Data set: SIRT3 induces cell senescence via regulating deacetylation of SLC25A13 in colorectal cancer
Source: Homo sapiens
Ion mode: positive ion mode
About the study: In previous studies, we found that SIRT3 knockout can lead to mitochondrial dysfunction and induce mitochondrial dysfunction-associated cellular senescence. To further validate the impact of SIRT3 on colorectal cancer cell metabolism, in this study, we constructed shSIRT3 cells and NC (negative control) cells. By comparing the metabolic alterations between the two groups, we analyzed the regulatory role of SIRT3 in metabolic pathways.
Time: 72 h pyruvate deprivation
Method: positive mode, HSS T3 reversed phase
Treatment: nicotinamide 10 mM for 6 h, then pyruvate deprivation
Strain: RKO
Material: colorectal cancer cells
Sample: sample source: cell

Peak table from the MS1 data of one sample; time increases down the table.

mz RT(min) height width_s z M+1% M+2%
128.0136 1.02 6.0e5 3 - - -
588.7198 1.02 4.1e5 17 - - -
250.9591 1.03 4.3e5 6 - - -
83.5361 1.05 1.9e6 7 - - -
198.0601 1.05 7.5e5 6 - - -
83.0390 1.05 7.4e5 8 - - -
119.0187 1.05 6.4e5 6 - - -
239.8956 1.05 5.5e5 6 - - -
262.9115 1.05 5.1e5 7 - - -
172.0630 1.05 5.1e5 6 - - -
179.0392 1.05 3.8e5 4 - - -
159.0132 1.05 3.5e5 6 - - -
102.1151 1.05 3.4e5 5 - - -
173.0288 1.05 3.3e5 5 - - -
157.0338 1.05 3.1e5 6 - - -
111.0093 1.06 4.3e6 7 - - -
170.0654 1.06 3.5e6 7 - - -
174.0239 1.06 3.2e6 7 1 13 14
118.0346 1.06 2.9e6 6 - - -
221.9296 1.06 2.8e6 7 1 13 12
152.0353 1.06 2.7e6 6 - - -
249.9243 1.06 2.7e6 7 1 14 -
168.0498 1.06 2.5e6 7 - - -
175.0443 1.06 2.4e6 7 - - -
159.0495 1.06 2.4e6 6 - - -
114.9874 1.06 2.2e6 6 - - -
169.0451 1.06 2.2e6 7 - - -
94.0452 1.06 2.0e6 7 - - -
163.0443 1.06 1.9e6 6 1 19 15
227.9433 1.06 1.8e6 7 1 22 -
83.0377 1.06 1.8e6 7 - - -
165.0600 1.06 1.5e6 6 - - -
127.0236 1.06 1.5e6 7 - - -
147.0244 1.06 1.4e6 6 - - -
244.9455 1.06 1.4e6 7 - - -
91.5425 1.06 1.3e6 7 - - -
204.9276 1.06 1.3e6 6 - - -
117.0394 1.06 1.3e6 6 - - -
235.9725 1.06 1.1e6 5 - - -
142.0343 1.06 1.1e6 6 - - -
